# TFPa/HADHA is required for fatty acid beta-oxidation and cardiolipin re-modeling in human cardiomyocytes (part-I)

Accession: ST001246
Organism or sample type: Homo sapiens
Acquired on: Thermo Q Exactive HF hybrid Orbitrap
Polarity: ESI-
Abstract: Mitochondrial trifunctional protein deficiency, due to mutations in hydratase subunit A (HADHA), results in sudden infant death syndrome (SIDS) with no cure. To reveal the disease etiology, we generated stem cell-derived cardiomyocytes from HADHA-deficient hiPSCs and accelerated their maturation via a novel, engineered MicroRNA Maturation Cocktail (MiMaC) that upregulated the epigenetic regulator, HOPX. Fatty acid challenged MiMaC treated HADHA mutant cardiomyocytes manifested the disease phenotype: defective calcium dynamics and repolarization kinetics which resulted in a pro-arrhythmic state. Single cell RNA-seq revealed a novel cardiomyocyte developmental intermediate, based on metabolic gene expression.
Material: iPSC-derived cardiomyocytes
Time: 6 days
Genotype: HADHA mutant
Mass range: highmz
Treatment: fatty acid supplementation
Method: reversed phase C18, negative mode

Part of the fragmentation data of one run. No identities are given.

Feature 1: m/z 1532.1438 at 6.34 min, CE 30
80.5661 7
84.3175 8
91.3715 7
94.1550 7
123.0557 7
133.2738 8
159.1249 7
166.8064 7
174.6106 7
226.9850 9
293.4752 8
304.2303 17
305.2485 89
331.2644 100
444.3383 7
464.3190 10
752.5616 33
778.5843 49
788.5814 8
1140.4615 8

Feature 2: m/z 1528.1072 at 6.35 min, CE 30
71.4474 9
151.4778 9
256.1003 11
304.2480 70
305.2485 100
584.3928 12
752.5574 21
1088.7372 11

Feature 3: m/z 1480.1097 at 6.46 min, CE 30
78.8700 4
138.8802 5
173.8081 4
281.2489 100
304.2286 11
304.2687 9
309.2805 44
407.4055 5
504.0724 4
711.0792 4
728.5648 31
755.5260 5

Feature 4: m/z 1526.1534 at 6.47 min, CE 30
87.4482 15
185.2094 16
281.2489 100
283.2640 35
304.2427 89
310.4772 17
333.2798 99
358.7595 16
364.6091 15
472.6738 19
530.4620 14
728.5720 39
796.5914 34
1378.4717 18
1508.7972 16

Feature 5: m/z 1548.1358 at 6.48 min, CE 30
120.6582 9
140.4288 9
156.1184 10
172.0230 9
281.2485 100
283.2657 15
304.2300 27
327.3505 11
333.2792 63
379.8724 9
467.9471 13
712.8300 14
728.5639 15
796.5895 16
1021.9318 10

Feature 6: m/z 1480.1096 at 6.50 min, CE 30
131.0661 6
281.2480 100
304.2509 33
374.4622 7
387.6791 6
618.5548 7
634.6861 7
728.5596 27

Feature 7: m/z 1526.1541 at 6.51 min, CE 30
95.4404 8
101.6448 10
112.4142 8
116.0839 9
120.2990 9
281.2489 92
283.2636 50
304.2517 55
333.2796 100
712.7775 11
728.5620 22
796.5829 73
1437.6171 9

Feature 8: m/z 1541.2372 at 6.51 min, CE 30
95.9158 3
123.6342 3
180.6229 3
281.2485 100
304.2527 20
353.7243 4
464.3137 4
529.7706 3
646.2272 3
713.4509 5
728.5607 22
1071.0065 5
1312.4033 4

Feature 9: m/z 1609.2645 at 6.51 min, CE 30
83.9737 9
97.9700 9
100.5926 8
105.0209 9
115.9588 7
153.7539 8
217.0441 8
283.2645 39
304.2592 41
333.2798 100
334.2839 17
376.8604 8
396.4482 10
402.5359 8
796.5789 28
797.5878 10
886.1190 10
997.5732 9
1145.3270 9
1593.4044 9

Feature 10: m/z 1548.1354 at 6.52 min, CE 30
80.7879 17
87.9704 19
96.1372 20
123.5225 19
138.9501 20
139.1574 21
263.7901 19
281.2475 32
304.2522 100
307.1328 19
325.8266 20
1127.5083 21

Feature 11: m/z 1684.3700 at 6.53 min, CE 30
78.9577 68
106.6624 6
148.0051 5
168.0426 57
179.6263 5
188.1204 5
291.5961 5
304.2537 28
347.7803 5
711.0137 6
797.6525 100
798.6580 90
1391.5662 6

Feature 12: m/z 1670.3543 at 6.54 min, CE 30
71.7986 8
78.9577 76
83.6935 8
168.0419 69
257.9130 8
271.4608 9
304.2305 18
304.2669 15
311.0384 9
424.7435 8
711.0002 9
797.6536 100
798.6584 92
920.7318 10
1310.6412 11

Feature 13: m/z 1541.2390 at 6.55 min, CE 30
99.9285 8
102.9093 9
157.1474 8
195.8780 9
281.2482 100
282.2529 16
304.2525 58
309.2813 18
608.0891 9
728.5582 21
729.5577 37
1299.6240 11

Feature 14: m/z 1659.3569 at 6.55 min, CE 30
78.9577 100
96.5167 17
97.8619 19
123.2733 18
168.0417 95
221.6099 20
304.2524 84
696.5278 19
710.9854 27
771.6389 33
772.6395 74
797.6514 82
798.6498 70

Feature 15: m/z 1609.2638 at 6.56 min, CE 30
80.6065 9
105.1545 9
137.1911 9
238.6406 10
283.2657 19
304.2319 42
333.2805 100
621.0878 10
621.2065 10
796.5920 18
803.6024 9
914.2527 11
1424.8977 10

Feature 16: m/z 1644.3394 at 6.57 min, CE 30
73.9646 14
78.9576 34
81.2616 16
129.3313 18
165.0881 18
165.2667 15
179.0699 18
304.2483 100
380.2234 18
587.7193 21
710.9788 22
771.6336 26
772.6462 18
797.6608 20
798.6523 34
1069.1798 18

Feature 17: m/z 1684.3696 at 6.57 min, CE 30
78.9578 45
104.7289 4
114.7144 4
168.0421 43
191.5563 5
193.5697 4
197.1254 5
199.1159 5
218.1551 5
304.2234 11
304.2633 17
428.9364 5
666.3242 5
713.9067 9
797.6552 97
798.6601 100
1317.0969 6

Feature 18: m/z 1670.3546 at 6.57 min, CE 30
78.9580 64
102.1530 12
129.7804 12
156.4912 12
163.6671 13
168.0428 67
172.8598 11
289.5153 13
304.2443 77
398.9652 14
747.0833 13
797.6525 84
798.6655 100

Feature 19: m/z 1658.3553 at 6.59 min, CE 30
75.1673 11
75.4531 11
78.9576 78
79.6164 11
80.8502 15
109.0453 12
131.9505 12
139.6142 11
168.0419 100
304.2384 66
431.4801 13
545.9718 13
710.8909 15
717.8281 16
771.6328 80
772.6390 73
797.6522 89
798.6583 74
858.5018 15
954.6559 12

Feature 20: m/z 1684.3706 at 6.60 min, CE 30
78.9577 71
106.7897 14
107.9941 16
122.3103 14
168.0428 55
266.4073 13
304.2437 83
353.5573 20
464.5756 14
713.8136 19
797.6496 75
798.6575 100

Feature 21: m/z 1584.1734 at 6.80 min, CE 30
97.2931 7
126.2489 9
227.3260 8
261.7856 8
299.0288 9
304.2362 27
333.2802 100
334.2853 32
924.7178 8
1080.9031 7
1131.9950 9

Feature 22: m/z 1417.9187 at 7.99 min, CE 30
78.9577 11
112.0297 10
141.9676 10
152.9952 37
174.8580 10
189.7728 11
230.8170 13
253.2174 74
279.2331 100
304.2297 33
304.2703 18
317.1381 9
929.5443 15

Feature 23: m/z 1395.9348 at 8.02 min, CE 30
78.9578 41
96.9686 4
152.9947 64
227.2016 8
253.2175 87
279.2328 100
304.2376 11
389.2096 11
407.2204 3
415.2273 14
643.4362 8
669.4517 26
695.4591 4

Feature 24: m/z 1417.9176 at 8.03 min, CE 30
78.9579 11
118.9605 6
152.9948 38
175.9080 6
227.2023 10
253.2179 63
279.2332 100
304.2578 29
346.8974 6
415.2279 8
424.5190 7
711.9448 7
720.5641 7
959.1078 7
1287.0505 7
1417.9106 15

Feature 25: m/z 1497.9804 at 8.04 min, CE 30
78.9578 15
87.9140 7
127.8628 7
139.0667 7
152.9949 40
279.2330 100
304.2317 26
320.9075 6
415.2252 26
575.0447 7
695.4636 12

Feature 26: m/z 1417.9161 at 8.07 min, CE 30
152.9946 21
253.2174 61
279.2327 100
304.2554 60
466.1941 15
712.7786 21
718.0085 13

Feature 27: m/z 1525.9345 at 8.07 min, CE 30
97.3809 21
134.4778 18
152.9948 27
169.3745 19
184.6324 21
273.3853 19
279.2334 100
288.0940 19
304.2348 88
548.6410 19
568.1776 26
684.6290 23
711.1015 28

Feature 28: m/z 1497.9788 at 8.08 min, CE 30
78.9578 23
145.8823 4
152.9948 27
231.9312 4
279.2331 100
304.2624 12
329.2489 13
415.2257 7
465.2314 4
648.6882 3
695.4547 4
708.1891 4
711.1454 6
745.4822 6
814.7536 3
1049.9561 3

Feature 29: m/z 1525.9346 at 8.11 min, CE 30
101.7892 25
115.6582 22
127.0614 23
152.9953 33
175.3932 19
192.3683 23
226.7515 20
279.2322 100
304.2279 45
304.2654 44
712.2818 46

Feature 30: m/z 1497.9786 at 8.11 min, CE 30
78.9578 28
152.9948 31
279.2335 100
304.2378 32
415.2255 17
711.1231 14
1085.2255 8
